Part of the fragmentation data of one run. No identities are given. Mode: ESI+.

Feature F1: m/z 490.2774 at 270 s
96.067 49
100.077 57
106.053 48
107.050 121
110.062 115
111.043 93
124.088 47
128.096 51
134.070 47
154.086 52
246.132 45
257.094 46
264.098 55
268.083 60
277.118 123
278.125 97
283.085 104
288.118 48
323.067 58
330.017 46
341.340 65
342.049 58
403.065 47
413.148 48
453.977 46
471.148 59
488.147 50
490.279 999

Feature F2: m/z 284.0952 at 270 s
83.054 59
91.054 63
93.049 78
94.036 65
97.073 58
103.055 149
104.051 106
106.068 61
109.082 69
110.069 409
111.060 113
113.028 61
115.053 116
117.059 96
118.060 150
120.060 84
122.065 136
123.080 181
124.071 121
130.061 999
131.070 297
132.077 96
158.057 131
159.068 141
168.076 58
192.059 58
268.102 88
284.098 252

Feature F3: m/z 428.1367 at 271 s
108.084 73
112.031 60
114.984 53
122.073 69
130.098 69
138.085 59
206.201 60
265.124 55
277.111 199
278.079 209
281.098 57
282.088 190
284.841 57
285.147 66
291.135 56
295.108 60
296.098 999
297.105 192
298.129 57
326.042 59
341.085 53
342.091 66
369.139 85
384.116 53
387.081 63
408.106 97
410.124 92
426.169 113

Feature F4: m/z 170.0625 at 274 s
91.045 117
95.082 114
96.892 52
97.016 175
98.092 140
102.037 162
107.051 133
108.040 999
109.049 513
110.074 32
128.063 146
137.082 71
138.044 159
138.911 32
140.101 123
152.083 120
154.073 230
164.118 78

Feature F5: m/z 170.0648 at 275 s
92.043 111
94.060 108
95.059 121
96.050 44
97.010 108
106.062 86
107.079 133
107.971 86
108.042 999
108.853 52
108.906 57
109.049 325
110.054 111
115.043 93
124.077 91
125.014 101
125.064 81
138.051 79
140.036 76
153.036 86
154.067 86

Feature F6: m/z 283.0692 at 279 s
101.022 35
103.052 130
108.056 92
109.070 141
110.066 131
115.049 105
118.061 41
120.073 80
122.069 423
123.077 858
124.078 75
129.052 35
130.065 978
131.074 49
132.065 55
144.014 33
158.062 373
159.063 132
160.074 61
257.140 57
265.061 311
266.066 58
267.055 49
268.111 32
281.135 66
283.071 999

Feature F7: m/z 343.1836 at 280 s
95.079 28
96.041 28
97.071 40
100.014 25
109.079 116
110.071 23
122.081 24
123.099 41
131.066 30
140.094 30
144.991 23
145.050 27
155.081 64
159.064 24
160.965 22
169.101 27
251.065 25
279.144 23
281.327 23
297.084 22
297.189 55
315.133 22
324.186 55
325.166 42
326.101 27
327.127 34
341.131 23
343.184 999

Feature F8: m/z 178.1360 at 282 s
81.043 131
84.074 137
93.047 483
94.046 203
100.070 158
103.052 999
104.049 522
105.065 246
106.056 225
107.062 206
108.079 741
109.061 179
121.068 334
122.073 140
123.064 134
126.110 128
128.044 146
129.041 146
130.069 535
131.065 689
133.082 167
134.081 140
135.091 416
136.056 188
137.101 313
142.080 146
160.046 128
178.137 428

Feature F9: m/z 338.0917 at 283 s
103.044 40
107.079 107
112.077 39
121.044 53
123.078 46
132.044 49
133.057 36
134.049 38
137.079 39
191.026 55
206.059 65
207.067 42
208.038 44
235.193 36
249.036 38
260.188 41
265.093 40
274.026 44
283.112 37
289.072 39
295.008 36
305.096 56
319.029 45
319.292 55
321.323 42
322.161 47
336.125 124
338.096 999

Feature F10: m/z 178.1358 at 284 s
93.056 180
102.041 320
103.047 100
104.050 280
105.045 354
106.067 318
107.068 171
108.080 400
109.011 113
109.075 519
110.084 140
116.043 73
117.055 147
120.080 122
121.072 637
123.094 383
129.055 96
130.063 717
131.069 249
133.077 127
134.089 89
135.090 556
136.077 93
137.100 134
138.097 91
149.102 80
158.059 87
178.139 999

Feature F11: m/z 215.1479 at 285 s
94.056 174
95.052 200
96.060 72
97.011 115
101.077 196
102.092 162
103.043 208
104.030 170
104.879 106
110.055 136
111.064 106
112.029 102
112.076 170
112.921 64
113.078 183
114.068 72
115.061 999
117.065 132
122.053 183
126.033 89
141.074 544
143.067 157
158.053 55
169.137 123
171.110 204
172.079 149
181.038 119
199.081 128

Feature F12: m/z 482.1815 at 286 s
123.048 422
154.085 200
266.079 191
268.113 195
288.042 200
293.087 236
300.175 195
311.032 250
313.034 286
337.063 318
339.093 191
347.133 272
354.056 218
369.107 213
379.998 195
395.142 259
412.130 999
413.143 804
417.768 186
421.153 186
435.144 218
437.149 209
438.170 377
439.139 336
463.164 250
466.150 304
473.043 200
480.165 504

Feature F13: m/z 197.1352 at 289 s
91.050 221
93.055 247
95.056 226
97.077 258
98.058 999
99.061 237
109.071 221
110.022 179
110.069 263
115.056 195
118.076 284
119.049 131
121.082 205
135.040 121
140.010 189
146.062 284
148.105 163
164.051 210
169.911 79
174.137 121
179.154 268

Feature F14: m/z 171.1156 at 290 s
94.058 526
98.094 999
99.101 705
100.066 375
102.058 375
103.057 330
107.054 571
109.088 428
113.042 357
113.960 366
117.062 259
126.032 330
129.041 410
130.119 500

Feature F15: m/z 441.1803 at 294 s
103.051 46
110.071 85
137.045 49
185.920 51
257.076 51
263.069 60
264.037 45
266.076 82
271.041 82
273.106 111
278.030 44
280.103 46
291.132 472
292.128 100
297.112 53
307.139 117
308.079 49
309.146 963
310.154 269
312.154 53
318.090 48
326.124 48
378.215 64
380.201 62
422.124 61
423.156 134
439.173 110
441.182 999

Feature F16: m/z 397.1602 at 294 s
100.032 41
104.064 42
118.098 49
122.074 39
131.057 40
136.104 40
247.104 53
259.061 45
265.118 999
266.114 231
266.995 41
268.129 55
284.107 40
295.004 41
303.070 57
321.140 45
325.093 50
326.106 103
334.210 39
336.101 39
339.135 69
340.130 60
345.123 44
378.132 66
379.123 82
381.118 60
395.154 72
397.158 300

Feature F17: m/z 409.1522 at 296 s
96.048 32
104.051 56
106.063 33
111.074 30
112.013 32
125.028 39
145.078 32
147.090 41
257.059 30
260.091 36
277.116 999
278.125 187
279.134 126
284.083 56
285.151 39
287.127 32
288.054 45
321.112 35
323.071 41
327.102 33
349.024 38
351.957 36
359.090 33
376.158 33
391.245 53
393.215 33
407.165 50
407.313 39

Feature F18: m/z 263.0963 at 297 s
90.983 46
101.067 91
103.048 130
104.066 130
106.067 185
107.057 180
107.894 31
112.036 34
113.986 70
114.051 89
115.046 75
119.058 101
121.029 135
122.068 46
122.987 67
123.074 999
124.880 34
125.053 159
131.070 99
134.057 289
144.042 135
144.121 137
145.051 125
172.086 111
243.083 63
261.123 354

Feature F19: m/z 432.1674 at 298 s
122.066 177
123.077 451
124.079 177
130.077 223
135.096 191
263.120 270
265.030 232
269.100 209
280.078 200
285.113 214
293.162 214
294.179 186
300.115 325
302.109 999
305.972 191
308.099 223
313.075 200
321.120 302
323.131 191
338.121 251
355.176 218
360.439 218
362.110 209
412.190 246
414.157 358
415.162 363
416.160 321
430.209 321

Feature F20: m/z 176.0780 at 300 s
102.041 175
103.052 765
104.057 92
104.899 30
105.064 44
120.093 44
128.056 104
129.047 40
130.063 999
131.074 69
158.054 65

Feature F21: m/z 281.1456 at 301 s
95.050 554
97.046 524
98.005 623
99.063 376
105.083 405
106.061 445
108.058 376
109.074 445
110.032 425
117.054 574
121.066 752
122.076 830
123.079 999
130.075 860
139.950 366
141.008 415
143.093 435
160.073 405
161.079 455
210.109 366
251.085 386
262.082 425
263.109 366
264.130 544
265.108 880
266.110 583
279.085 900
279.163 524

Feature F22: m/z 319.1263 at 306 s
58.978 46
95.057 56
96.040 55
100.071 101
103.056 128
105.061 61
114.065 58
118.078 64
122.048 48
130.068 68
144.053 41
146.067 45
158.058 143
159.134 45
261.097 48
271.101 54
273.125 44
275.086 46
282.115 43
284.114 73
286.090 87
299.091 104
300.073 48
301.121 419
302.133 111
303.107 100
317.123 216
319.130 999

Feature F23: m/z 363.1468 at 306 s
95.056 411
96.046 482
103.057 364
105.066 370
108.049 300
111.071 353
120.072 282
130.062 317
133.077 364
138.061 288
144.067 417
146.054 523
291.097 323
299.103 476
301.161 493
303.105 470
317.194 300
325.167 705
326.131 329
328.130 417
330.150 435
331.139 887
336.029 323
344.123 400
345.127 546
346.162 394
347.159 405
361.135 999

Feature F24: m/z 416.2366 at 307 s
98.069 33
109.044 26
110.057 53
112.093 30
126.100 52
129.070 22
130.058 22
147.060 27
154.093 64
155.089 24
263.110 29
264.092 27
271.152 40
280.091 22
284.094 21
289.177 34
302.106 23
312.085 33
315.105 22
324.148 47
325.175 23
372.047 22
383.164 29
387.235 27
397.154 34
398.213 93
414.160 66
416.234 999

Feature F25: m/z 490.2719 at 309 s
98.093 27
100.072 24
111.999 25
113.104 36
123.110 26
154.087 25
253.076 25
264.111 88
267.057 29
270.097 26
277.092 35
279.010 24
281.108 26
299.987 32
304.147 25
321.973 302
322.973 40
326.129 31
332.245 28
344.123 28
346.317 24
363.210 23
403.036 33
471.160 35
472.278 61
473.170 41
488.234 43
490.274 999

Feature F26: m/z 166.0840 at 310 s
91.058 399
94.057 999
103.045 83
105.070 227
105.125 55
107.050 484
107.898 50
108.041 357
109.071 44
110.053 100
121.078 91
122.092 50
125.027 53
134.027 36
134.086 147
134.934 33
136.078 102
156.037 127

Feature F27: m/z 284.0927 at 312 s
98.060 50
103.066 48
109.074 104
110.055 87
112.038 57
113.012 49
116.048 70
119.057 64
121.076 62
128.055 55
129.060 68
129.952 50
130.064 999
131.069 89
135.089 91
142.058 63
146.059 48
149.093 52
158.061 289
159.064 117
160.072 59
165.042 65
238.131 60
264.100 58
266.098 167
267.084 394
268.086 98
282.160 229

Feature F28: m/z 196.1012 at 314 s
93.061 37
94.022 38
95.032 218
96.047 42
97.967 36
98.054 90
104.048 90
105.027 30
106.082 56
107.053 55
109.067 111
112.040 137
113.048 32
117.060 39
118.066 32
120.042 147
121.057 33
121.118 30
122.060 999
123.061 92
124.115 37
133.053 35
139.105 40
149.096 54
161.071 37
164.068 86
178.112 38

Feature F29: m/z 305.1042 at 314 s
95.053 15
96.055 31
97.004 17
108.061 14
110.085 18
122.069 39
123.075 60
124.098 15
129.066 16
260.100 49
274.100 17
277.111 460
278.115 80
279.100 43
287.095 28
287.198 21
288.127 27
289.082 17
303.126 36
305.108 999

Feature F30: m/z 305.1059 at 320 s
94.063 19
97.009 36
111.021 17
122.068 85
123.078 105
124.083 31
260.087 19
277.112 440
278.115 84
279.122 16
287.118 16
305.107 999

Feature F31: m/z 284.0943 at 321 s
95.044 34
100.082 48
103.052 124
106.078 34
109.079 48
110.062 68
117.052 35
118.055 43
128.043 40
130.065 999
131.068 258
133.072 67
135.974 34
153.093 37
158.065 413
159.070 141
160.071 43
168.065 38
199.046 35
243.104 34
250.128 63
251.081 35
258.095 40
265.098 57
266.096 76
267.086 362
268.090 148
282.156 127

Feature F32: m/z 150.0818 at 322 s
95.084 168
97.073 228
102.048 228
108.047 228
109.079 130
110.068 809
121.071 195
122.084 190
123.092 717
126.048 320
134.061 999
134.833 114
136.047 71

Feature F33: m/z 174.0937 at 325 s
91.050 81
92.055 61
101.036 47
102.044 259
103.052 735
104.053 56
118.031 32
120.082 34
128.044 62
129.055 141
130.063 999
133.057 50
158.061 105

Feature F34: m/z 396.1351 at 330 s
98.099 38
121.062 36
122.097 36
130.059 54
147.086 83
186.003 38
191.031 35
253.070 58
261.111 47
263.108 999
264.091 506
265.116 134
296.106 42
307.032 36
335.086 53
351.106 36
354.174 54
361.129 47
362.097 65
364.132 38
376.123 43
377.134 51
377.324 36
378.165 36
380.153 50
381.099 47
394.177 103
396.137 484

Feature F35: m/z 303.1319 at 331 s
105.067 47
107.046 70
108.063 60
111.019 56
115.050 134
118.048 50
123.078 289
130.066 117
131.052 38
132.066 58
146.107 40
153.059 50
185.073 48
191.098 41
261.126 83
267.107 78
268.098 66
271.115 42
272.108 48
277.110 367
284.126 44
285.126 999
286.131 222
286.247 40
287.132 82
288.099 47
301.126 119
303.135 730

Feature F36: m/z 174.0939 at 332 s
91.048 120
91.096 34
95.056 77
102.042 325
103.053 844
104.053 79
105.069 68
107.048 156
115.050 49
118.032 47
120.051 49
126.090 36
128.050 161
129.044 47
130.062 999
131.064 143
134.113 45
140.045 34
148.079 43
149.068 35
156.053 33
158.059 43
159.065 71
172.058 30

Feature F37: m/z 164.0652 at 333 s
91.055 333
92.021 180
93.054 243
94.027 222
95.066 326
104.051 264
105.065 999
107.958 55
119.038 264
120.068 319
130.070 305
146.895 90

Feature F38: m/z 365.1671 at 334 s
91.050 442
123.071 311
126.064 418
130.059 409
138.064 319
146.085 360
148.109 368
234.111 336
251.082 311
252.074 311
261.124 352
275.142 311
281.073 311
283.127 336
297.090 434
300.062 344
309.192 368
324.074 401
324.140 319
327.097 336
339.158 385
345.125 352
346.203 999
347.127 491
347.282 328
348.182 344
349.047 352
363.162 549

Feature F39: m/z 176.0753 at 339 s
91.050 50
102.043 151
103.051 849
104.048 650
105.040 102
106.050 59
120.048 64
130.062 999
131.062 64
133.052 152
134.059 32
161.045 68

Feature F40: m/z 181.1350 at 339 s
92.045 468
94.046 432
95.132 198
104.058 378
105.051 153
106.080 450
109.073 477
110.056 342
111.095 999
116.918 153
117.047 207
121.069 909
122.072 513
123.106 423
124.116 477
125.017 288
135.085 396
139.939 180
154.084 234

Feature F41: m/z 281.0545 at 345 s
106.063 50
115.046 35
120.078 137
122.075 65
123.073 139
131.058 62
132.067 234
133.073 49
147.090 999
148.096 241
279.115 31

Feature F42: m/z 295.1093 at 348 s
91.049 821
92.049 242
94.072 87
99.016 179
103.050 999
104.054 153
107.056 97
108.044 157
111.052 204
112.020 198
116.072 106
118.058 103
119.086 90
120.077 505
122.078 84
123.072 137
126.039 78
128.047 96
129.063 137
130.065 165
131.065 165
145.074 97
153.048 84
231.109 197
259.084 80
278.101 106
293.094 167
293.255 99

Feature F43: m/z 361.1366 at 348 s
93.058 36
105.073 53
106.070 37
110.055 57
118.071 37
149.059 36
154.058 88
158.060 34
160.035 37
181.079 83
250.084 61
258.095 38
261.124 54
264.144 48
293.186 40
295.125 45
306.241 33
311.119 41
315.050 55
330.096 61
333.053 65
341.247 36
342.159 36
343.121 46
345.145 34
345.250 34
359.167 92
361.141 999

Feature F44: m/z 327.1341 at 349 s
91.048 625
95.004 208
107.049 999
118.061 273
121.065 361
123.056 347
130.056 222
132.050 236
136.079 402
137.084 227
158.064 213
165.037 213
262.072 222
264.019 217
267.104 310
269.122 231
281.166 236
292.090 250
295.141 213
299.130 500
303.061 352
307.101 384
309.123 458
311.107 338
312.084 273
322.954 287
324.335 213
325.136 971

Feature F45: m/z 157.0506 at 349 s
94.065 430
95.013 447
97.016 289
103.049 902
114.025 105
116.928 70
129.062 421
130.067 999
133.920 44

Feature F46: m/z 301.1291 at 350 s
103.052 63
104.050 52
105.062 41
115.051 155
117.056 30
122.066 30
130.064 717
131.060 113
158.068 37
281.148 336
282.155 190
283.131 46
284.106 449
285.123 999
286.122 41
299.161 62

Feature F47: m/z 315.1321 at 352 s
99.936 63
102.088 999
104.042 116
110.059 469
115.053 64
118.065 85
119.089 66
121.077 57
124.053 87
130.058 119
139.069 61
146.047 57
158.062 78
160.080 65
255.099 59
256.999 61
268.113 71
269.108 61
270.125 65
281.148 88
282.147 121
284.091 81
288.132 58
295.155 157
296.152 56
297.110 103
299.132 120
313.157 157

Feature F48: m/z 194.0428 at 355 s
83.979 253
98.058 319
100.018 680
103.047 760
104.054 753
105.061 659
106.061 739
107.066 355
108.067 731
109.032 999
111.990 586
112.985 442
116.038 268
118.030 261
120.074 239
121.072 709
124.076 478
129.996 333
130.996 282
134.057 246
135.030 543
135.112 319
136.018 188
136.075 594
149.108 434
154.070 319
163.054 326
176.079 253

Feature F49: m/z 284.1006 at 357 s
91.050 844
92.050 260
102.041 376
108.083 383
109.061 234
110.059 188
111.065 396
115.049 396
119.067 305
120.055 324
123.089 435
130.062 999
131.043 247
134.088 396
138.052 247
145.076 324
149.130 240
151.069 253
155.075 318
165.093 285
248.053 240
255.116 253
265.084 247
266.115 603
267.762 260
268.155 305
269.086 461
282.083 597

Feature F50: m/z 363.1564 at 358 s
95.053 22
96.045 39
97.069 25
98.057 25
99.028 23
105.068 35
106.087 25
107.064 31
118.062 24
130.098 22
137.087 28
143.068 28
165.099 26
265.063 23
267.173 49
299.097 35
300.091 24
301.155 124
302.159 24
303.111 33
317.124 39
328.090 31
343.152 62
344.216 42
345.137 117
347.126 34
361.181 115
363.155 999

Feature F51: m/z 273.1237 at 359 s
92.051 39
98.056 63
103.052 101
107.066 47
108.041 74
109.057 40
113.065 48
113.962 40
115.052 690
122.078 78
123.068 153
124.108 39
130.065 137
131.070 96
135.096 41
140.054 66
141.091 42
143.064 52
146.066 40
150.147 43
154.057 79
183.093 46
195.085 51
197.143 46
255.110 216
256.112 207
271.118 114
273.126 999

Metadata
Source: Bacillus subtilis
MS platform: micrOTOF-Q II
This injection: material: bacterial culture extract; method: C18 reverse phase, ESI positive, micrOTOF-Q II; medium: A1 liquid medium; insecticidal activity class: A; extract: ethyl acetate
Dataset: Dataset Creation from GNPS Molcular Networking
